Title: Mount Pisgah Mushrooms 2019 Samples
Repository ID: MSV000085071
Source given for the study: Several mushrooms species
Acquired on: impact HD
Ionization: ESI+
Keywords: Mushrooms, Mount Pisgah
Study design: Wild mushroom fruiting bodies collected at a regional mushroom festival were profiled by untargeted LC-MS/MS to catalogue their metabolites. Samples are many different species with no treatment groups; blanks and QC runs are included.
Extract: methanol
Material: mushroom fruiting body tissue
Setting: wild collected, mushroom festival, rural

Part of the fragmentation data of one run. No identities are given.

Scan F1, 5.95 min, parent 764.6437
#	m/z	Abundance
1	236.133	9
2	484.394	5
3	498.376	17
4	499.379	6
5	500.389	7
6	502.407	30
7	503.409	8
8	761.613	5
9	762.627	14
10	764.644	100

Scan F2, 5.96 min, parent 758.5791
#	m/z	Abundance
1	184.054	100
2	185.057	5
3	498.374	9
4	502.409	5
5	575.502	16
6	576.506	7
7	671.525	13
8	672.526	6
9	673.534	5
10	758.587	13

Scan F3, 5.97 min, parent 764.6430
#	m/z	Abundance
1	236.134	10
2	484.399	4
3	498.376	16
4	499.379	7
5	500.393	6
6	502.407	30
7	503.412	10
8	761.614	5
9	762.626	15
10	764.643	100

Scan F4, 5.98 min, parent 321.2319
#	m/z	Abundance
1	93.043	11
2	99.051	6
3	109.038	7
4	123.055	24
5	135.059	6
6	179.124	100
7	180.127	8
8	193.141	6
9	265.167	14
10	321.232	27

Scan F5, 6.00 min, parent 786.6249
#	m/z	Abundance
1	184.053	23
2	697.540	15
3	698.542	8
4	699.556	100
5	700.559	47
6	701.562	13
7	712.590	16
8	713.592	7
9	784.608	13
10	786.625	78

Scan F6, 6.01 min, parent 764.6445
#	m/z	Abundance
1	236.134	11
2	480.367	4
3	498.376	13
4	499.378	5
5	500.392	6
6	502.407	28
7	503.410	9
8	761.615	6
9	762.628	13
10	764.643	100

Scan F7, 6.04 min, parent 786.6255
#	m/z	Abundance
1	184.054	52
2	697.537	15
3	698.545	6
4	699.556	100
5	700.559	46
6	701.562	14
7	712.587	16
8	713.593	9
9	784.603	11
10	786.625	82

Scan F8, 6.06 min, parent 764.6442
#	m/z	Abundance
1	236.134	9
2	480.362	5
3	498.378	14
4	499.380	4
5	500.389	6
6	502.407	29
7	503.410	8
8	761.611	4
9	762.626	15
10	764.643	100

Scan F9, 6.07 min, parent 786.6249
#	m/z	Abundance
1	184.054	90
2	185.058	5
3	697.537	14
4	698.539	5
5	699.556	100
6	700.559	48
7	701.563	11
8	712.587	14
9	784.604	14
10	786.624	79

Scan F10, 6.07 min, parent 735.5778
#	m/z	Abundance
1	236.135	31
2	379.269	33
3	380.274	10
4	456.361	10
5	474.375	100
6	475.378	20
7	498.376	27
8	500.394	11
9	575.491	10
10	599.509	15

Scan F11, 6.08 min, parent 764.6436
#	m/z	Abundance
1	184.054	6
2	236.133	12
3	484.398	5
4	498.376	16
5	499.378	6
6	500.387	6
7	502.408	34
8	503.411	11
9	762.626	12
10	764.643	100

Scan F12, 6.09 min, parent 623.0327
#	m/z	Abundance
1	331.945	7
2	393.964	13
3	413.972	12
4	415.966	11
5	455.985	14
6	475.988	17
7	477.984	30
8	540.005	73
9	558.014	24
10	623.032	100

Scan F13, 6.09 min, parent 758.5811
#	m/z	Abundance
1	184.054	100
2	185.057	6
3	498.376	12
4	502.406	6
5	575.498	16
6	576.506	6
7	599.501	6
8	671.521	17
9	672.526	8
10	758.585	13

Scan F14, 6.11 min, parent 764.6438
#	m/z	Abundance
1	184.055	6
2	236.134	13
3	480.363	6
4	498.376	16
5	500.392	5
6	502.406	31
7	503.413	8
8	761.612	5
9	762.625	12
10	764.643	100

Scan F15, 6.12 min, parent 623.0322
#	m/z	Abundance
1	331.946	8
2	393.964	19
3	413.972	9
4	415.968	11
5	455.985	10
6	475.990	12
7	477.986	28
8	540.003	81
9	558.016	26
10	623.032	100

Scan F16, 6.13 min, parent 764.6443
#	m/z	Abundance
1	184.054	4
2	236.134	11
3	480.363	5
4	498.376	14
5	499.378	4
6	500.393	5
7	502.407	28
8	503.411	9
9	762.629	13
10	764.643	100

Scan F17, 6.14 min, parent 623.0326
#	m/z	Abundance
1	393.965	14
2	413.971	12
3	415.966	13
4	455.982	19
5	475.991	19
6	477.985	27
7	540.003	81
8	541.004	10
9	558.015	27
10	623.032	100

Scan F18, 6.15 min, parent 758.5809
#	m/z	Abundance
1	184.054	100
2	185.058	6
3	498.377	12
4	502.410	7
5	575.502	15
6	576.502	7
7	599.505	9
8	671.526	15
9	672.530	7
10	758.587	12

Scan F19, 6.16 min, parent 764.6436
#	m/z	Abundance
1	184.054	5
2	236.134	12
3	484.395	5
4	498.376	17
5	499.376	5
6	500.389	6
7	502.407	30
8	503.412	11
9	762.627	10
10	764.644	100

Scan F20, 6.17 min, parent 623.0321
#	m/z	Abundance
1	393.963	15
2	413.967	9
3	415.967	14
4	455.985	15
5	475.988	18
6	477.986	33
7	540.004	91
8	541.006	12
9	558.016	26
10	623.032	100

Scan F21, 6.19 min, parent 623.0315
#	m/z	Abundance
1	393.966	18
2	413.970	11
3	415.964	9
4	455.984	14
5	475.989	16
6	477.985	34
7	540.004	79
8	541.004	11
9	558.017	27
10	623.031	100

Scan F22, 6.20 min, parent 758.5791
#	m/z	Abundance
1	184.054	100
2	185.057	7
3	498.373	8
4	502.406	7
5	575.504	15
6	599.503	13
7	600.505	6
8	671.525	16
9	672.533	7
10	673.535	6

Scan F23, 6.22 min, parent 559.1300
#	m/z	Abundance
1	223.049	7
2	224.048	3
3	225.030	4
4	284.999	3
5	300.053	3
6	301.046	6
7	301.199	4
8	356.064	4
9	357.061	9
10	559.129	100

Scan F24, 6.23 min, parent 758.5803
#	m/z	Abundance
1	184.054	100
2	185.057	6
3	498.378	9
4	502.406	10
5	575.501	13
6	576.508	6
7	599.500	12
8	671.522	32
9	672.527	13
10	673.535	13

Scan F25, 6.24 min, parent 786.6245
#	m/z	Abundance
1	184.054	66
2	415.275	6
3	697.541	10
4	699.555	100
5	700.558	52
6	701.563	12
7	712.587	16
8	713.591	9
9	784.611	8
10	786.624	76

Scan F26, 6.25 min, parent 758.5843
#	m/z	Abundance
1	184.054	100
2	498.378	11
3	502.409	9
4	575.503	21
5	599.502	15
6	600.504	7
7	671.523	15
8	672.528	8
9	673.539	6
10	758.589	12

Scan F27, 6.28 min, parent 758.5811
#	m/z	Abundance
1	184.054	100
2	498.375	11
3	502.408	9
4	575.499	17
5	599.502	18
6	600.506	8
7	671.524	19
8	672.527	8
9	673.539	7
10	758.589	17

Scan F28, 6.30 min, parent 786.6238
#	m/z	Abundance
1	184.054	68
2	185.057	5
3	697.540	10
4	699.556	100
5	700.559	52
6	701.565	13
7	712.586	15
8	713.589	9
9	784.607	10
10	786.624	87

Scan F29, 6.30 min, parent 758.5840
#	m/z	Abundance
1	184.054	100
2	498.377	10
3	502.409	9
4	575.501	14
5	599.501	13
6	671.522	41
7	672.525	17
8	673.539	15
9	684.554	7
10	758.593	28

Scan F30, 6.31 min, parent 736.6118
#	m/z	Abundance
1	144.079	5
2	236.133	16
3	456.367	9
4	461.200	7
5	474.375	52
6	475.378	11
7	498.374	11
8	500.392	5
9	599.505	6
10	736.611	100

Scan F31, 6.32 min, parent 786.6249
#	m/z	Abundance
1	184.054	90
2	185.057	6
3	697.538	10
4	699.557	100
5	700.559	47
6	701.561	12
7	712.588	16
8	713.591	10
9	784.601	8
10	786.626	73

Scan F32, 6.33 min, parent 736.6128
#	m/z	Abundance
1	236.134	13
2	456.361	5
3	461.203	8
4	474.373	32
5	475.379	10
6	480.367	5
7	498.372	16
8	575.508	7
9	599.508	5
10	736.611	100

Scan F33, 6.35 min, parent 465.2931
#	m/z	Abundance
1	131.023	3
2	184.957	3
3	242.926	2
4	299.049	4
5	357.231	20
6	358.235	6
7	463.227	3
8	463.295	5
9	465.296	100

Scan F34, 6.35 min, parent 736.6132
#	m/z	Abundance
1	236.135	18
2	456.364	8
3	461.199	8
4	474.377	44
5	475.378	14
6	498.377	16
7	499.379	5
8	500.390	6
9	575.503	7
10	736.612	100

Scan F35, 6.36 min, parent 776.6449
#	m/z	Abundance
1	146.959	6
2	184.054	30
3	236.130	7
4	415.182	6
5	480.365	7
6	498.380	13
7	514.407	31
8	515.412	17
9	773.600	6
10	776.646	100

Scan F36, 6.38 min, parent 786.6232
#	m/z	Abundance
1	184.054	100
2	185.058	8
3	697.539	8
4	699.555	89
5	700.558	45
6	701.562	9
7	712.585	16
8	713.591	8
9	784.603	9
10	786.624	70

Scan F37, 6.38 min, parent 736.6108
#	m/z	Abundance
1	236.134	16
2	381.289	24
3	456.363	7
4	461.201	8
5	474.374	44
6	475.378	10
7	480.361	5
8	498.375	12
9	575.501	4
10	736.611	100

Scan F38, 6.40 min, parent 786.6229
#	m/z	Abundance
1	184.054	100
2	185.057	7
3	697.539	7
4	699.557	78
5	700.558	35
6	701.565	8
7	712.589	14
8	713.592	6
9	784.605	7
10	786.623	58

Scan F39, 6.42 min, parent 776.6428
#	m/z	Abundance
1	184.055	15
2	236.136	10
3	498.378	11
4	514.409	29
5	515.405	8
6	575.505	6
7	598.496	4
8	603.534	5
9	774.599	5
10	776.640	100

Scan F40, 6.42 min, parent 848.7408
#	m/z	Abundance
1	184.053	8
2	236.135	4
3	480.367	4
4	498.375	10
5	575.505	6
6	584.504	5
7	586.506	10
8	845.720	4
9	846.720	7
10	848.740	100

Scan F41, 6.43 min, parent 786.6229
#	m/z	Abundance
1	184.054	100
2	185.058	7
3	599.502	5
4	697.538	5
5	699.555	74
6	700.558	38
7	701.561	9
8	712.588	13
9	784.601	6
10	786.624	50

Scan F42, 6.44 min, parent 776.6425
#	m/z	Abundance
1	184.055	16
2	236.136	10
3	270.231	5
4	496.395	6
5	498.378	12
6	499.385	4
7	514.406	31
8	515.410	8
9	618.553	4
10	776.644	100

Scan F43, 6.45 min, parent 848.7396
#	m/z	Abundance
1	184.055	18
2	236.132	5
3	498.375	12
4	575.503	6
5	584.486	12
6	586.505	17
7	587.508	5
8	845.716	5
9	846.723	8
10	848.738	100

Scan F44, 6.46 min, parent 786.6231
#	m/z	Abundance
1	184.054	100
2	185.058	7
3	599.500	6
4	697.542	5
5	699.556	69
6	700.559	29
7	701.564	8
8	712.587	8
9	784.603	5
10	786.624	53

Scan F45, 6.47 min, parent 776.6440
#	m/z	Abundance
1	184.053	16
2	236.134	10
3	496.404	3
4	498.377	17
5	499.379	5
6	514.405	24
7	515.419	6
8	618.552	5
9	773.447	4
10	776.643	100

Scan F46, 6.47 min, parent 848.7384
#	m/z	Abundance
1	184.055	13
2	236.135	5
3	498.380	5
4	500.382	6
5	584.492	5
6	586.507	12
7	587.512	5
8	845.707	9
9	846.720	9
10	848.739	100

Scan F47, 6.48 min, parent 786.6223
#	m/z	Abundance
1	184.054	100
2	185.057	7
3	599.505	6
4	699.555	68
5	700.560	32
6	701.562	9
7	712.588	10
8	713.594	5
9	784.598	5
10	786.623	56

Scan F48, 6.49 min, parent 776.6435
#	m/z	Abundance
1	184.055	16
2	236.137	8
3	480.361	5
4	496.395	6
5	498.376	12
6	499.380	7
7	514.408	32
8	515.412	11
9	516.419	5
10	776.645	100

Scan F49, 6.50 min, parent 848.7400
#	m/z	Abundance
1	184.054	6
2	236.132	6
3	498.379	10
4	575.501	4
5	584.488	8
6	586.505	13
7	587.507	4
8	845.714	5
9	846.720	12
10	848.738	100

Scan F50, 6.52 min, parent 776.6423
#	m/z	Abundance
1	184.053	13
2	236.134	5
3	480.369	4
4	496.389	3
5	498.374	9
6	514.408	26
7	515.408	8
8	773.599	3
9	774.614	3
10	776.641	100

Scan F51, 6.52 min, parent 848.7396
#	m/z	Abundance
1	184.054	9
2	236.133	7
3	437.189	10
4	498.374	10
5	584.489	9
6	586.503	14
7	587.506	6
8	845.708	8
9	846.719	13
10	848.739	100

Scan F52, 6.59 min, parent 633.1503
#	m/z	Abundance
1	223.048	2
2	225.029	2
3	284.997	1
4	286.994	2
5	301.047	2
6	355.062	1
7	356.069	2
8	357.058	3
9	360.017	1
10	633.149	100

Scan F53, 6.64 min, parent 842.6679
#	m/z	Abundance
1	124.974	3
2	184.053	100
3	185.056	5
4	498.372	4
5	503.089	3
6	582.471	3
7	584.482	3
8	599.506	3
9	840.671	4
10	842.669	15

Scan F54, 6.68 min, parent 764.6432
#	m/z	Abundance
1	236.134	12
2	480.364	5
3	484.397	4
4	498.376	14
5	499.379	4
6	500.391	3
7	502.407	31
8	503.410	9
9	762.625	5
10	764.643	100

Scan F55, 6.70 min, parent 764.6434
#	m/z	Abundance
1	236.134	11
2	480.366	5
3	484.396	5
4	498.375	14
5	499.381	5
6	500.388	3
7	502.407	32
8	503.409	10
9	762.626	5
10	764.642	100

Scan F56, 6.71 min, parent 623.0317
#	m/z	Abundance
1	351.954	7
2	393.962	15
3	413.969	9
4	415.967	11
5	455.984	13
6	475.991	18
7	477.986	31
8	540.003	87
9	558.015	23
10	623.031	100

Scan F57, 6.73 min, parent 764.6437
#	m/z	Abundance
1	184.054	3
2	236.133	10
3	480.364	4
4	484.396	4
5	498.376	13
6	499.378	5
7	502.407	32
8	503.409	10
9	762.624	5
10	764.642	100

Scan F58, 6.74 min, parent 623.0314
#	m/z	Abundance
1	393.964	15
2	413.971	8
3	415.967	10
4	455.983	14
5	475.990	20
6	477.985	31
7	540.004	85
8	541.006	9
9	558.016	28
10	623.031	100

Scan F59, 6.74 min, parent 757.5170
#	m/z	Abundance
1	184.054	100
2	263.223	7
3	337.264	7
4	575.502	17
5	599.502	52
6	600.508	24
7	601.510	7
8	615.535	6
9	671.522	11
10	672.528	7

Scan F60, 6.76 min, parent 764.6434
#	m/z	Abundance
1	184.054	4
2	236.135	11
3	480.365	3
4	484.396	4
5	498.376	14
6	499.381	4
7	502.408	29
8	503.411	9
9	762.630	5
10	764.643	100

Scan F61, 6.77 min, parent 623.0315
#	m/z	Abundance
1	393.964	14
2	413.974	14
3	415.967	12
4	455.982	19
5	475.991	16
6	477.987	31
7	540.004	83
8	541.007	12
9	558.017	32
10	623.031	100

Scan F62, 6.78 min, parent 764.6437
#	m/z	Abundance
1	184.054	3
2	236.133	11
3	480.363	4
4	484.394	4
5	498.376	12
6	499.376	4
7	502.406	30
8	503.411	10
9	762.630	4
10	764.642	100

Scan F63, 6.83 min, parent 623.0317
#	m/z	Abundance
1	331.944	10
2	393.964	20
3	413.971	11
4	415.967	14
5	455.980	14
6	475.989	18
7	477.987	28
8	540.003	87
9	558.015	31
10	623.032	100

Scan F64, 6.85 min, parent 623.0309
#	m/z	Abundance
1	331.945	9
2	393.963	19
3	415.966	14
4	455.982	18
5	475.992	18
6	477.986	32
7	540.003	86
8	541.007	8
9	558.013	21
10	623.031	100

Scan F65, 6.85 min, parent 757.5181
#	m/z	Abundance
1	184.055	100
2	263.224	10
3	337.264	9
4	498.378	7
5	575.501	18
6	576.505	8
7	599.503	72
8	600.508	27
9	601.511	9
10	671.523	11

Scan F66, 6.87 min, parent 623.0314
#	m/z	Abundance
1	393.962	15
2	413.970	13
3	415.967	11
4	455.983	20
5	475.990	16
6	477.986	29
7	540.003	83
8	541.009	8
9	558.012	30
10	623.032	100

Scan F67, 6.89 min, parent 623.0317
#	m/z	Abundance
1	393.964	22
2	413.971	10
3	415.966	15
4	455.984	18
5	475.987	21
6	477.986	48
7	540.004	89
8	541.010	11
9	558.017	29
10	623.031	100

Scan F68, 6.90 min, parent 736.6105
#	m/z	Abundance
1	236.134	18
2	461.204	8
3	474.375	56
4	475.379	17
5	498.378	14
6	500.390	8
7	575.503	17
8	576.509	9
9	733.551	10
10	736.609	100

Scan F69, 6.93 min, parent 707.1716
#	m/z	Abundance
1	277.200	2
2	301.052	2
3	355.061	4
4	357.060	5
5	361.022	2
6	373.089	2
7	613.482	5
8	674.613	2
9	705.528	4
10	707.169	100

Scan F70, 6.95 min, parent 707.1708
#	m/z	Abundance
1	161.109	2
2	299.052	2
3	301.049	2
4	355.053	3
5	357.060	6
6	590.519	2
7	613.479	7
8	622.024	2
9	705.528	8
10	707.169	100

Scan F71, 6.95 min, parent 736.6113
#	m/z	Abundance
1	236.134	15
2	461.199	8
3	474.376	50
4	475.380	15
5	498.377	10
6	500.393	8
7	575.504	16
8	597.486	8
9	619.472	10
10	736.610	100

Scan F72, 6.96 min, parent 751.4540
#	m/z	Abundance
1	488.396	44
2	489.392	23
3	565.381	46
4	597.483	26
5	599.505	40
6	619.465	25
7	635.463	100
8	636.469	49
9	653.472	45
10	663.364	35

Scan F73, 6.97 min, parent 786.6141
#	m/z	Abundance
1	124.976	3
2	184.054	100
3	185.057	6
4	599.507	4
5	600.504	2
6	699.554	19
7	700.559	8
8	701.565	3
9	712.587	4
10	786.617	19

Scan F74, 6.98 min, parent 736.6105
#	m/z	Abundance
1	236.133	24
2	456.363	10
3	474.375	64
4	475.376	16
5	498.376	11
6	500.388	8
7	575.503	14
8	597.489	13
9	619.470	17
10	736.611	100

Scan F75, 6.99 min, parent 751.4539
#	m/z	Abundance
1	236.135	22
2	488.390	30
3	565.382	31
4	599.498	48
5	619.471	28
6	635.465	100
7	636.471	43
8	653.470	35
9	663.365	34
10	749.445	25

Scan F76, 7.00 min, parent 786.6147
#	m/z	Abundance
1	184.054	100
2	185.058	6
3	207.981	2
4	575.498	2
5	599.499	4
6	699.553	20
7	700.559	8
8	701.558	4
9	712.588	4
10	786.617	19

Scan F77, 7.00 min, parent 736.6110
#	m/z	Abundance
1	163.987	8
2	236.134	16
3	456.366	7
4	474.375	49
5	475.379	15
6	498.378	12
7	575.503	16
8	597.485	13
9	619.467	12
10	736.612	100

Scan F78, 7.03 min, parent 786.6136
#	m/z	Abundance
1	184.054	100
2	185.057	6
3	599.502	5
4	600.503	2
5	699.556	21
6	700.559	10
7	701.565	2
8	712.592	3
9	784.592	2
10	786.620	18

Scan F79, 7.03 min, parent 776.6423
#	m/z	Abundance
1	184.057	10
2	236.135	9
3	437.187	4
4	496.397	4
5	498.378	10
6	499.380	6
7	514.408	28
8	515.411	11
9	603.534	3
10	776.643	100

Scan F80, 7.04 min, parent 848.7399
#	m/z	Abundance
1	184.052	3
2	236.132	4
3	498.377	9
4	499.369	3
5	584.485	7
6	586.503	15
7	587.504	6
8	845.713	6
9	846.723	5
10	848.738	100

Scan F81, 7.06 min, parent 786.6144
#	m/z	Abundance
1	86.067	3
2	124.974	2
3	184.054	100
4	185.057	6
5	599.505	4
6	699.555	19
7	700.559	10
8	701.564	2
9	712.586	2
10	786.622	16

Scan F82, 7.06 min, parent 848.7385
#	m/z	Abundance
1	236.136	5
2	498.375	7
3	499.377	3
4	500.391	3
5	584.493	5
6	586.502	12
7	587.508	7
8	845.712	5
9	846.719	8
10	848.738	100

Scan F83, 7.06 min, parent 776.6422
#	m/z	Abundance
1	184.055	8
2	236.134	6
3	496.398	3
4	498.373	14
5	499.382	7
6	514.407	28
7	515.407	11
8	575.501	4
9	603.528	5
10	776.642	100

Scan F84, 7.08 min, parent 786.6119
#	m/z	Abundance
1	124.975	2
2	184.054	100
3	185.060	5
4	599.507	3
5	600.506	2
6	699.557	14
7	700.561	8
8	701.566	4
9	712.587	3
10	786.620	16

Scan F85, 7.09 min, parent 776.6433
#	m/z	Abundance
1	184.054	6
2	236.135	10
3	276.254	5
4	498.375	13
5	499.380	4
6	514.408	25
7	515.415	10
8	603.530	4
9	758.592	4
10	776.643	100

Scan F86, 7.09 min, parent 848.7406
#	m/z	Abundance
1	236.133	5
2	498.374	7
3	568.495	4
4	584.492	4
5	585.496	3
6	586.503	11
7	587.507	6
8	845.708	5
9	846.708	7
10	848.740	100

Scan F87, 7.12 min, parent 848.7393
#	m/z	Abundance
1	236.133	5
2	276.256	15
3	498.373	6
4	530.490	4
5	548.504	5
6	584.494	5
7	586.502	9
8	748.542	4
9	846.717	6
10	848.739	100

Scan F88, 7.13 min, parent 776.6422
#	m/z	Abundance
1	184.055	8
2	236.133	11
3	276.255	7
4	480.366	6
5	498.376	16
6	499.381	5
7	514.405	28
8	515.409	7
9	758.589	7
10	776.642	100

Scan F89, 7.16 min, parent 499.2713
#	m/z	Abundance
1	123.057	5
2	162.092	4
3	184.960	4
4	236.134	14
5	237.091	4
6	238.134	3
7	267.104	4
8	489.676	3
9	497.371	5
10	499.269	100

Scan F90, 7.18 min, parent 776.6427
#	m/z	Abundance
1	184.052	4
2	236.133	6
3	496.400	5
4	498.379	11
5	499.378	5
6	514.404	30
7	515.409	7
8	603.536	5
9	758.598	4
10	776.645	100

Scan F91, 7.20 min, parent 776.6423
#	m/z	Abundance
1	236.137	8
2	496.394	5
3	498.374	15
4	499.379	7
5	514.407	25
6	515.407	13
7	575.511	4
8	603.530	5
9	758.598	5
10	776.644	100

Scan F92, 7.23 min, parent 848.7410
#	m/z	Abundance
1	236.136	5
2	498.377	9
3	500.378	3
4	568.499	5
5	584.497	3
6	586.504	20
7	587.503	6
8	845.700	4
9	846.724	9
10	848.739	100

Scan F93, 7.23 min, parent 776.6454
#	m/z	Abundance
1	184.055	7
2	236.133	9
3	355.062	5
4	498.377	15
5	499.377	4
6	514.410	26
7	515.407	6
8	603.537	7
9	739.434	4
10	776.644	100

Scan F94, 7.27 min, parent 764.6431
#	m/z	Abundance
1	236.134	11
2	480.366	5
3	484.394	5
4	498.374	13
5	499.381	4
6	500.388	3
7	502.406	35
8	503.411	9
9	762.626	4
10	764.642	100

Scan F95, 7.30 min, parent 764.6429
#	m/z	Abundance
1	236.134	12
2	480.366	4
3	484.398	4
4	498.375	12
5	499.378	5
6	500.391	3
7	502.407	32
8	503.410	9
9	762.628	3
10	764.642	100

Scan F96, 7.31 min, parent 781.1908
#	m/z	Abundance
1	184.054	51
2	236.134	7
3	355.060	10
4	357.059	8
5	515.417	7
6	699.555	10
7	777.645	26
8	778.656	54
9	779.656	24
10	781.191	100

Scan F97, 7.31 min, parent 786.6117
#	m/z	Abundance
1	124.978	2
2	184.054	100
3	185.057	6
4	599.505	4
5	699.556	16
6	700.560	8
7	712.582	2
8	783.193	16
9	784.189	16
10	786.621	21

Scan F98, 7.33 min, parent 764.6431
#	m/z	Abundance
1	236.134	11
2	480.365	4
3	484.398	4
4	498.374	11
5	499.380	4
6	500.386	3
7	502.407	32
8	503.411	8
9	762.626	5
10	764.643	100

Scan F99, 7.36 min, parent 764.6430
#	m/z	Abundance
1	236.134	11
2	480.362	3
3	484.396	4
4	498.376	12
5	499.378	4
6	500.390	3
7	502.407	29
8	503.411	7
9	762.622	3
10	764.643	100

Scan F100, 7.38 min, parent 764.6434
#	m/z	Abundance
1	236.133	10
2	480.365	5
3	484.394	5
4	498.377	13
5	499.379	5
6	500.392	3
7	502.407	31
8	503.409	8
9	762.622	5
10	764.643	100

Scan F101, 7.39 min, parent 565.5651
#	m/z	Abundance
1	281.284	21
2	282.267	100
3	283.269	19
4	299.293	27
5	300.295	5
6	309.315	19
7	310.300	98
8	311.303	28
9	327.326	23
10	565.562	9

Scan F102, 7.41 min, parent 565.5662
#	m/z	Abundance
1	281.282	21
2	282.266	100
3	283.271	19
4	299.294	28
5	309.315	16
6	310.300	97
7	311.304	24
8	327.328	21
9	328.328	9
10	565.563	10

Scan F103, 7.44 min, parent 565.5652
#	m/z	Abundance
1	281.281	14
2	282.267	96
3	283.272	22
4	299.293	18
5	309.317	20
6	310.300	100
7	311.304	25
8	327.328	26
9	328.333	7
10	565.566	8

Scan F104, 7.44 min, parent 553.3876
#	m/z	Abundance
1	176.047	5
2	197.062	4
3	263.185	4
4	298.336	6
5	313.170	35
6	314.172	6
7	550.629	100
8	551.354	33
9	551.628	53
10	553.386	15

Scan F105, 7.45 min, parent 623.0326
#	m/z	Abundance
1	282.268	12
2	310.296	11
3	393.962	19
4	413.968	9
5	455.984	13
6	475.988	18
7	477.986	34
8	540.003	91
9	558.018	24
10	623.032	100

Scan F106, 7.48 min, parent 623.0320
#	m/z	Abundance
1	331.943	11
2	393.964	15
3	413.971	12
4	415.963	13
5	455.982	21
6	475.991	18
7	477.986	32
8	540.004	82
9	558.014	22
10	623.032	100

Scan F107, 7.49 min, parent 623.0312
#	m/z	Abundance
1	282.266	9
2	351.950	10
3	393.963	18
4	413.971	10
5	455.983	16
6	475.989	18
7	477.985	35
8	540.003	83
9	558.014	28
10	623.031	100

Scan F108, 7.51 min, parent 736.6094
#	m/z	Abundance
1	236.133	26
2	456.360	7
3	461.201	9
4	474.377	50
5	475.379	19
6	498.375	14
7	575.499	16
8	576.506	10
9	637.482	9
10	736.612	100

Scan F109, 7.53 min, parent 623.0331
#	m/z	Abundance
1	331.942	9
2	393.961	14
3	413.972	11
4	415.964	10
5	455.982	15
6	475.992	19
7	477.985	27
8	540.006	87
9	558.015	21
10	623.032	100

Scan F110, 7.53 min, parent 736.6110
#	m/z	Abundance
1	236.133	13
2	456.360	9
3	474.376	54
4	475.380	17
5	498.375	20
6	500.386	7
7	575.504	17
8	576.503	8
9	637.478	10
10	736.610	100

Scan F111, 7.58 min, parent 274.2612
#	m/z	Abundance
1	88.046	17
2	106.060	10
3	130.895	6
4	148.068	9
5	195.151	7
6	230.231	11
7	233.116	6
8	254.236	13
9	256.250	21
10	274.260	100

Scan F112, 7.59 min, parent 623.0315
#	m/z	Abundance
1	289.930	12
2	351.953	8
3	393.968	24
4	415.965	10
5	455.987	13
6	475.995	20
7	477.985	45
8	540.003	96
9	558.015	31
10	623.031	100

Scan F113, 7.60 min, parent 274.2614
#	m/z	Abundance
1	88.047	9
2	91.024	5
3	100.046	6
4	106.058	14
5	124.062	5
6	233.116	7
7	254.234	13
8	256.250	20
9	274.262	100

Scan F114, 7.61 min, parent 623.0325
#	m/z	Abundance
1	289.932	8
2	331.942	9
3	393.963	22
4	455.986	16
5	475.988	15
6	477.985	30
7	540.003	77
8	541.008	13
9	558.014	23
10	623.032	100

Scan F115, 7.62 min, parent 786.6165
#	m/z	Abundance
1	184.054	100
2	185.057	6
3	599.502	7
4	600.503	3
5	699.557	37
6	700.557	12
7	701.570	5
8	712.590	7
9	784.590	4
10	786.623	30

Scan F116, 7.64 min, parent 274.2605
#	m/z	Abundance
1	84.054	5
2	88.047	12
3	190.080	5
4	231.126	4
5	254.236	7
6	256.249	13
7	272.139	4
8	274.261	100

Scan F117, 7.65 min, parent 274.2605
#	m/z	Abundance
1	88.047	7
2	106.059	15
3	107.062	5
4	129.048	6
5	204.083	6
6	218.060	9
7	254.238	13
8	256.247	29
9	259.086	5
10	274.260	100

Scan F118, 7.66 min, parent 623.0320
#	m/z	Abundance
1	331.941	13
2	393.959	17
3	413.969	8
4	455.982	17
5	475.992	9
6	477.984	32
7	540.002	85
8	541.000	10
9	558.012	25
10	623.032	100
